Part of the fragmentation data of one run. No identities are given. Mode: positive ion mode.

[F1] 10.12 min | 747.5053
184.0523 = 15; 187.0552 = 2; 189.0688 = 2; 205.0674 = 3; 223.0790 = 2; 233.0637 = 6; 251.0764 = 17; 252.0809 = 3; 262.1306 = 2; 269.0869 = 22; 270.0897 = 4; 290.1274 = 2; 308.1363 = 3; 383.3563 = 1; 433.2630 = 3; 465.2514 = 2; 493.2887 = 9; 494.2932 = 3; 515.3337 = 2; 572.3912 = 2; 575.3546 = 6; 576.3585 = 3; 581.4563 = 2; 583.4659 = 2; 632.4178 = 2; 635.3755 = 2; 684.5181 = 5; 685.5203 = 2; 687.4868 = 16; 688.4907 = 7; 689.5146 = 5; 690.5169 = 2; 744.0533 = 2; 744.5427 = 35; 745.5441 = 18; 747.5061 = 100

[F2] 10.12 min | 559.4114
91.0206 = 4; 95.0522 = 4; 105.0412 = 4; 107.0534 = 4; 121.0722 = 3; 133.0733 = 6; 143.0610 = 4; 145.0750 = 10; 147.0931 = 7; 149.1062 = 3; 155.0614 = 3; 157.0757 = 4; 159.0950 = 3; 165.0689 = 3; 171.0930 = 2; 173.1115 = 6; 183.0930 = 4; 187.1281 = 5; 197.1103 = 3; 199.1296 = 2; 275.1818 = 7; 282.2661 = 6; 300.2798 = 7; 301.1661 = 4; 301.2016 = 6; 302.2750 = 3; 303.2200 = 3; 304.1591 = 2; 307.1902 = 7; 308.1956 = 2; 323.2871 = 3; 538.5221 = 6; 539.5142 = 4; 556.4431 = 7; 557.4516 = 53; 559.4134 = 100

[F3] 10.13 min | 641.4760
109.0684 = 4; 159.0937 = 5; 262.2370 = 7; 264.2515 = 9; 280.2486 = 8; 322.1806 = 3; 325.2016 = 7; 341.2363 = 11; 353.1996 = 4; 357.1930 = 3; 357.2303 = 32; 358.2344 = 12; 359.2162 = 4; 382.1989 = 4; 383.2107 = 5; 383.2439 = 3; 385.2257 = 38; 386.2289 = 8; 387.2386 = 5; 403.2417 = 4; 500.4793 = 10; 501.4861 = 4; 502.4951 = 8; 518.4888 = 18; 520.5093 = 7; 559.4046 = 7; 579.4412 = 6; 581.4536 = 18; 582.4551 = 6; 583.4317 = 4; 583.4713 = 7; 585.4835 = 3; 638.4483 = 12; 638.5368 = 11; 639.4683 = 23; 641.4740 = 100

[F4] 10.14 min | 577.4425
237.1295 = 2; 253.1259 = 1; 295.1747 = 11; 296.1780 = 2; 321.1715 = 1; 323.1865 = 2; 325.2030 = 3; 535.3956 = 2; 536.4013 = 1; 575.4344 = 1; 577.4426 = 100

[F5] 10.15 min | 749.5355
184.0520 = 17; 205.0659 = 5; 223.0790 = 3; 233.0646 = 6; 251.0752 = 41; 252.0800 = 4; 269.0876 = 15; 433.2705 = 4; 463.2241 = 3; 465.2559 = 4; 493.2872 = 19; 494.2897 = 6; 575.3518 = 5; 578.5099 = 3; 583.4322 = 4; 635.3722 = 6; 687.4855 = 12; 688.4870 = 5; 689.5098 = 10; 690.5100 = 4; 746.5521 = 12; 747.5066 = 90; 749.5348 = 100

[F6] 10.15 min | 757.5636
137.0346 = 1; 147.0915 = 1; 147.9921 = 1; 184.0522 = 6; 339.2756 = 1; 374.2943 = 2; 398.2983 = 1; 423.2680 = 1; 469.3089 = 8; 470.3123 = 3; 471.2514 = 1; 471.3240 = 22; 472.3325 = 7; 473.3333 = 1; 491.2642 = 1; 497.2747 = 1; 498.3156 = 3; 499.3137 = 1; 505.2585 = 2; 611.4683 = 6; 612.4693 = 1; 619.4651 = 2; 625.5188 = 2; 630.5506 = 1; 631.5432 = 2; 694.5291 = 1; 695.5255 = 1; 698.5003 = 1; 701.4920 = 1; 702.4863 = 1; 728.0168 = 1; 754.5660 = 8; 755.3491 = 1; 755.3873 = 1; 755.5551 = 7; 757.5620 = 100

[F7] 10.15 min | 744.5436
175.0534 = 2; 177.0686 = 2; 184.0517 = 18; 205.0663 = 5; 223.0764 = 3; 233.0617 = 5; 234.1293 = 2; 251.0754 = 35; 252.0780 = 2; 262.1266 = 3; 269.0869 = 8; 290.1217 = 3; 308.1386 = 7; 311.0992 = 4; 353.2008 = 2; 381.2164 = 2; 408.2057 = 2; 463.2297 = 2; 493.2878 = 3; 572.3875 = 5; 575.3529 = 2; 576.4941 = 6; 577.4958 = 5; 578.5123 = 3; 630.3935 = 2; 632.4112 = 4; 633.4016 = 2; 635.3843 = 3; 684.5193 = 10; 685.5291 = 5; 687.4862 = 10; 688.4866 = 4; 689.5144 = 3; 741.5850 = 3; 742.5284 = 20; 744.5413 = 100

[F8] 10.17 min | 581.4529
307.1915 = 7; 323.1861 = 4; 325.2023 = 100; 326.2057 = 20; 327.2141 = 5; 578.4495 = 6; 579.4387 = 11; 581.4529 = 43

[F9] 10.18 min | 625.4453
369.1946 = 51; 370.1974 = 12; 393.9618 = 4; 477.9846 = 6; 540.0037 = 12; 558.0135 = 4; 622.0292 = 100; 623.0317 = 23; 625.4460 = 13

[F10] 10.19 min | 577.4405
307.1914 = 7; 323.1887 = 7; 325.2026 = 100; 326.2050 = 6; 575.4274 = 5; 577.4388 = 15

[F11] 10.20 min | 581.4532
307.1907 = 8; 325.2026 = 100; 326.2055 = 21; 327.2106 = 4; 579.4382 = 8; 581.4528 = 38

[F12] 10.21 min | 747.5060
71.0495 = 2; 184.0514 = 26; 205.0649 = 5; 223.0758 = 3; 233.0627 = 6; 251.0754 = 40; 252.0789 = 6; 269.0877 = 5; 323.2466 = 3; 353.1988 = 16; 354.2040 = 3; 463.2229 = 2; 465.2540 = 3; 469.3080 = 2; 491.2762 = 8; 492.2709 = 3; 493.2892 = 3; 575.3606 = 6; 576.3724 = 2; 576.4984 = 6; 577.5007 = 2; 579.4332 = 3; 583.4717 = 3; 599.4995 = 2; 635.3779 = 2; 666.5288 = 5; 667.5338 = 2; 684.5202 = 3; 687.4888 = 12; 688.5058 = 9; 689.5146 = 4; 744.0487 = 5; 744.5427 = 28; 745.0599 = 3; 745.5464 = 21; 747.5097 = 100

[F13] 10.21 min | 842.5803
272.1515 = 1; 282.1345 = 2; 285.1377 = 1; 295.1454 = 1; 300.1481 = 4; 301.1522 = 1; 318.1589 = 5; 319.1548 = 1; 328.1448 = 3; 339.1833 = 1; 346.1564 = 12; 347.1556 = 6; 359.2030 = 1; 364.1698 = 8; 365.1711 = 2; 559.4815 = 1; 657.5884 = 1; 670.4371 = 3; 671.4364 = 2; 722.5383 = 2; 730.4575 = 2; 731.4581 = 2; 761.6122 = 1; 762.6251 = 1; 781.5616 = 1; 782.5586 = 12; 783.5782 = 8; 784.5779 = 2; 785.5911 = 1; 838.6683 = 1; 839.6140 = 2; 839.6980 = 1; 840.4817 = 1; 840.5956 = 1; 840.6760 = 2; 842.5809 = 100

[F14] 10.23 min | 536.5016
250.2365 = 7; 256.2478 = 4; 262.2378 = 100; 263.2410 = 21; 280.2494 = 19; 281.2528 = 4

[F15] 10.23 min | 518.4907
250.2381 = 6; 256.2481 = 4; 262.2372 = 100; 263.2411 = 21; 280.2491 = 14; 281.2537 = 4

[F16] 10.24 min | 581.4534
121.0743 = 3; 123.0881 = 4; 133.0744 = 5; 135.0898 = 7; 143.0583 = 4; 145.0761 = 3; 147.0905 = 5; 159.0912 = 6; 175.1232 = 4; 185.1117 = 3; 207.0413 = 3; 225.0564 = 3; 262.2394 = 9; 263.2413 = 5; 269.2075 = 5; 280.2550 = 3; 282.2669 = 3; 323.1879 = 29; 324.1876 = 8; 325.2028 = 70; 326.2067 = 14; 327.2170 = 13; 328.2169 = 4; 518.4937 = 4; 578.4352 = 11; 578.5836 = 4; 579.3057 = 3; 579.4349 = 100; 581.4510 = 86

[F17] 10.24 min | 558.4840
91.0222 = 1; 105.0411 = 1; 120.0627 = 1; 123.0520 = 1; 131.0611 = 1; 143.0594 = 1; 145.0752 = 1; 147.0900 = 1; 149.0700 = 1; 157.0758 = 1; 159.0936 = 1; 185.1093 = 1; 197.0625 = 1; 267.2709 = 1; 282.2672 = 1; 299.1860 = 1; 300.2755 = 1; 301.1633 = 1; 301.2022 = 4; 302.2135 = 1; 303.2174 = 16; 304.2207 = 3; 305.1949 = 1; 305.2257 = 2; 327.2182 = 3; 328.2164 = 1; 499.4205 = 1; 519.4882 = 1; 537.5037 = 2; 539.4331 = 1; 541.4609 = 1; 555.2556 = 1; 555.4380 = 9; 556.4375 = 6; 556.5281 = 1; 558.4830 = 100

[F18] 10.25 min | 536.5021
250.2366 = 8; 256.2485 = 3; 262.2375 = 100; 263.2409 = 20; 280.2495 = 18; 281.2541 = 4

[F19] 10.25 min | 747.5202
184.0520 = 6; 431.2497 = 6; 432.2533 = 1; 491.2727 = 20; 492.2776 = 7; 493.2828 = 1; 611.4605 = 1; 687.4976 = 7; 688.5038 = 4; 689.5089 = 1; 744.0541 = 2; 744.5505 = 3; 745.0586 = 1; 745.5438 = 1; 747.5193 = 100

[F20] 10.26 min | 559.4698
301.2022 = 1; 303.2170 = 12; 304.2214 = 2; 556.4390 = 1; 557.4497 = 5; 559.4677 = 100

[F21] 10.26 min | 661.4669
131.0587 = 1; 147.9894 = 1; 151.0498 = 1; 159.0942 = 1; 161.0372 = 2; 161.1084 = 2; 173.1072 = 1; 177.0644 = 1; 179.0481 = 2; 197.0594 = 2; 207.0460 = 6; 225.0582 = 27; 226.0617 = 3; 227.0727 = 2; 243.0727 = 2; 337.1924 = 3; 347.2053 = 2; 373.2267 = 1; 374.2490 = 1; 377.1869 = 4; 434.2442 = 3; 437.2078 = 2; 489.3131 = 8; 490.3163 = 3; 540.4680 = 1; 546.3702 = 7; 547.3849 = 2; 549.3356 = 13; 550.3401 = 4; 551.3530 = 1; 599.4679 = 2; 601.4457 = 7; 602.4462 = 3; 658.5046 = 36; 659.5089 = 24; 661.4666 = 100

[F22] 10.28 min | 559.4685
303.2167 = 13; 304.2208 = 3; 557.4521 = 3; 559.4681 = 100

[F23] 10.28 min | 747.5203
104.0773 = 3; 137.0353 = 5; 157.0957 = 3; 184.0516 = 59; 185.0561 = 4; 228.0674 = 3; 239.2180 = 3; 311.2505 = 7; 313.2617 = 9; 314.2678 = 3; 335.1743 = 5; 336.1751 = 4; 353.1960 = 3; 431.2505 = 9; 465.2583 = 3; 491.2710 = 24; 492.2788 = 7; 495.2897 = 8; 497.3075 = 20; 549.4853 = 4; 559.4664 = 4; 581.4493 = 4; 611.4625 = 4; 685.4824 = 4; 687.4966 = 11; 688.5085 = 8; 689.5153 = 8; 691.5194 = 4; 743.5500 = 4; 744.0511 = 28; 744.5529 = 25; 745.0622 = 7; 745.4023 = 3; 745.5673 = 12; 745.6315 = 4; 747.5205 = 100

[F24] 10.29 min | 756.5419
173.1344 = 1; 184.0509 = 2; 256.1194 = 2; 274.1304 = 3; 284.1163 = 1; 292.1386 = 1; 293.1461 = 1; 302.1285 = 2; 320.1361 = 10; 321.1407 = 2; 339.1657 = 1; 360.1379 = 1; 433.2619 = 3; 472.2662 = 1; 473.2675 = 1; 497.2942 = 1; 498.3104 = 2; 499.3690 = 1; 501.3134 = 1; 502.3215 = 1; 511.3193 = 1; 532.2954 = 1; 559.4677 = 3; 584.3962 = 4; 585.3892 = 1; 619.4691 = 1; 644.4139 = 5; 645.4191 = 3; 646.4205 = 1; 696.5229 = 11; 697.5232 = 3; 698.5040 = 1; 752.5381 = 3; 753.5445 = 13; 754.5521 = 5; 756.5423 = 100

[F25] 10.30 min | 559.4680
303.2166 = 13; 304.2191 = 3; 305.2232 = 1; 557.4531 = 2; 559.4678 = 100

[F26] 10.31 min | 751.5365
127.0105 = 1; 139.0846 = 1; 151.1180 = 1; 163.9830 = 1; 184.0503 = 1; 237.2052 = 1; 239.2201 = 1; 311.2437 = 1; 313.2625 = 3; 320.1383 = 2; 465.2592 = 2; 466.2581 = 1; 475.3232 = 1; 495.2890 = 6; 496.2913 = 3; 497.3065 = 17; 498.3066 = 5; 499.3121 = 1; 532.2820 = 1; 581.4447 = 1; 589.4819 = 1; 599.4994 = 2; 600.5049 = 1; 608.4438 = 1; 619.3461 = 1; 644.4109 = 1; 691.5165 = 1; 696.5168 = 1; 748.5235 = 5; 749.5458 = 9; 751.5362 = 100

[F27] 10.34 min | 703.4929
97.0700 = 1; 175.0857 = 1; 299.1834 = 2; 347.2467 = 1; 352.3103 = 1; 353.3094 = 1; 393.1949 = 1; 409.3792 = 1; 416.3140 = 1; 430.3357 = 1; 431.3387 = 1; 445.2282 = 3; 446.2319 = 1; 447.2447 = 14; 448.2471 = 5; 449.2597 = 2; 553.4617 = 2; 555.4371 = 4; 556.4391 = 2; 557.4503 = 1; 641.4856 = 1; 683.5239 = 3; 684.5351 = 1; 700.5211 = 1; 700.5706 = 1; 701.4208 = 1; 701.5343 = 4; 703.4925 = 100

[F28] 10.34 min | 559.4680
95.0536 = 1; 105.0380 = 2; 109.0754 = 1; 119.0561 = 2; 120.0594 = 1; 121.0715 = 1; 123.0889 = 1; 133.0754 = 1; 145.0760 = 3; 147.0881 = 2; 158.0789 = 1; 158.9381 = 1; 159.0934 = 3; 161.1101 = 1; 171.0945 = 2; 175.1198 = 1; 197.1107 = 1; 211.1257 = 1; 267.1922 = 1; 275.1855 = 2; 282.2669 = 1; 291.1820 = 1; 301.1990 = 4; 302.2704 = 2; 303.2163 = 10; 304.2213 = 3; 305.1966 = 1; 307.2069 = 2; 309.2094 = 1; 538.5244 = 1; 539.5156 = 1; 556.3928 = 1; 556.4382 = 3; 557.4475 = 11; 557.5157 = 2; 559.4667 = 100

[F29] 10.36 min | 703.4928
242.1467 = 1; 299.1853 = 2; 300.1875 = 1; 347.2420 = 1; 393.1981 = 2; 430.3372 = 1; 447.2448 = 15; 448.2484 = 6; 449.2575 = 1; 555.4371 = 6; 556.4409 = 2; 683.5247 = 1; 701.5336 = 2; 703.4929 = 100

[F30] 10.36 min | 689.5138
123.0131 = 1; 276.1065 = 2; 349.2070 = 1; 403.2397 = 2; 433.2649 = 22; 434.2670 = 7; 435.2777 = 1; 436.2793 = 1; 553.4547 = 1; 567.4850 = 1; 605.4536 = 4; 606.4588 = 3; 607.4523 = 1; 627.4983 = 2; 628.5038 = 2; 686.0084 = 3; 686.4520 = 2; 686.5089 = 3; 687.5173 = 10; 689.5138 = 100

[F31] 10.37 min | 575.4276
145.0757 = 1; 147.0926 = 1; 239.0339 = 1; 317.1959 = 1; 317.2393 = 1; 319.1816 = 1; 321.1689 = 2; 323.1859 = 3; 351.1700 = 4; 463.2979 = 20; 464.3012 = 8; 465.3047 = 1; 572.4779 = 2; 572.5359 = 1; 573.4770 = 6; 575.4277 = 100

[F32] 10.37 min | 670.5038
101.0392 = 1; 137.0288 = 1; 147.9870 = 1; 189.1418 = 1; 195.1540 = 1; 297.2498 = 1; 323.1859 = 1; 334.1169 = 2; 350.3052 = 1; 351.1808 = 1; 355.1700 = 1; 411.2138 = 1; 411.2769 = 1; 417.3035 = 3; 428.2325 = 1; 446.2449 = 7; 447.2478 = 2; 542.4856 = 1; 555.4379 = 1; 558.3763 = 19; 559.3776 = 8; 560.3784 = 2; 560.4914 = 1; 599.4516 = 1; 605.5462 = 1; 607.4275 = 1; 608.4360 = 1; 609.4539 = 1; 611.4471 = 6; 612.4535 = 2; 613.4619 = 1; 667.4965 = 3; 668.3893 = 1; 668.5281 = 2; 668.5743 = 3; 670.5040 = 100

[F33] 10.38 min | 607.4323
81.0348 = 3; 105.0351 = 1; 119.0559 = 3; 131.0562 = 2; 133.0735 = 2; 143.0588 = 3; 145.0749 = 2; 147.0891 = 1; 149.0658 = 2; 159.0921 = 4; 169.0768 = 3; 171.0928 = 2; 183.0906 = 2; 199.0919 = 2; 204.1313 = 2; 212.1422 = 2; 217.1337 = 1; 227.1621 = 1; 229.1399 = 3; 241.1753 = 2; 267.1984 = 2; 285.2099 = 2; 297.1729 = 2; 327.2187 = 3; 340.3154 = 3; 351.1826 = 17; 352.1868 = 5; 353.1964 = 9; 353.2326 = 4; 355.2160 = 7; 357.2321 = 2; 593.6038 = 3; 604.4975 = 7; 605.4224 = 5; 605.4871 = 6; 607.4326 = 100

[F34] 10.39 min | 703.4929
83.0500 = 1; 97.0693 = 2; 123.0122 = 1; 135.0917 = 1; 137.0294 = 1; 161.1065 = 1; 171.0178 = 1; 172.9974 = 1; 299.1842 = 3; 319.1713 = 1; 347.2456 = 3; 393.1984 = 3; 394.2010 = 1; 409.3749 = 2; 430.3343 = 2; 438.2948 = 2; 447.2453 = 23; 448.2457 = 7; 449.2607 = 25; 450.2631 = 6; 451.2700 = 1; 555.4351 = 7; 556.4363 = 4; 641.4799 = 1; 642.5463 = 2; 683.5270 = 2; 700.5187 = 1; 700.5699 = 2; 701.4341 = 2; 701.5331 = 6; 703.4929 = 100

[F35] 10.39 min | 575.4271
81.0354 = 1; 119.0559 = 1; 161.1079 = 1; 231.1292 = 1; 317.2040 = 2; 318.1987 = 1; 319.1890 = 1; 320.2416 = 1; 321.1728 = 1; 323.1874 = 4; 351.1683 = 5; 352.1682 = 2; 438.1871 = 1; 463.2976 = 25; 464.3028 = 6; 465.3052 = 2; 572.4355 = 1; 572.4880 = 3; 573.4828 = 18; 575.4268 = 100

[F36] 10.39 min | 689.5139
137.0351 = 2; 276.1094 = 2; 305.1609 = 2; 343.2129 = 5; 352.3139 = 1; 369.1921 = 2; 403.2398 = 10; 404.2401 = 2; 433.2657 = 23; 434.2666 = 8; 435.2791 = 1; 436.2778 = 2; 553.4583 = 2; 567.4749 = 2; 568.4807 = 3; 605.4630 = 3; 622.5375 = 3; 627.4956 = 19; 628.5021 = 6; 629.5024 = 3; 686.0106 = 2; 686.4403 = 5; 686.5084 = 7; 687.4111 = 2; 687.5156 = 43; 689.5142 = 100

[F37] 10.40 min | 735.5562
377.2000 = 1; 449.2598 = 2; 450.2657 = 1; 451.2774 = 19; 452.2807 = 6; 453.2841 = 1; 633.4850 = 1; 661.4814 = 2; 733.5399 = 18; 735.5557 = 100

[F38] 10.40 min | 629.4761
157.0770 = 2; 247.1505 = 6; 265.1609 = 12; 308.2849 = 2; 321.3156 = 4; 343.2117 = 4; 371.2112 = 58; 372.2150 = 15; 373.2262 = 8; 374.2287 = 2; 374.2676 = 2; 405.2920 = 7; 406.2861 = 2; 474.3002 = 2; 626.4625 = 3; 626.5331 = 13; 627.4655 = 24; 627.9665 = 6; 629.4766 = 100

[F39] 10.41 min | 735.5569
449.2601 = 1; 451.2758 = 27; 452.2792 = 8; 453.2791 = 1; 733.5390 = 6; 735.5558 = 100

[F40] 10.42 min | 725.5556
337.2607 = 2; 469.3087 = 35; 470.3122 = 8; 593.5114 = 2; 685.4337 = 3; 686.4496 = 1; 722.5529 = 2; 723.5644 = 2; 725.5566 = 100

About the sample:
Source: Sarcophyton glaucum
Instrument: maXis
Run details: genotype: clade F; extract: dichloromethane-methanol (1:1); latitude and longitude as deposited: 7.27 N, 134.53 E; method: C18 reverse phase, ESI positive, maXis; material: soft coral tissue, dried
Dataset: Sarcophyton coral samples from Palau
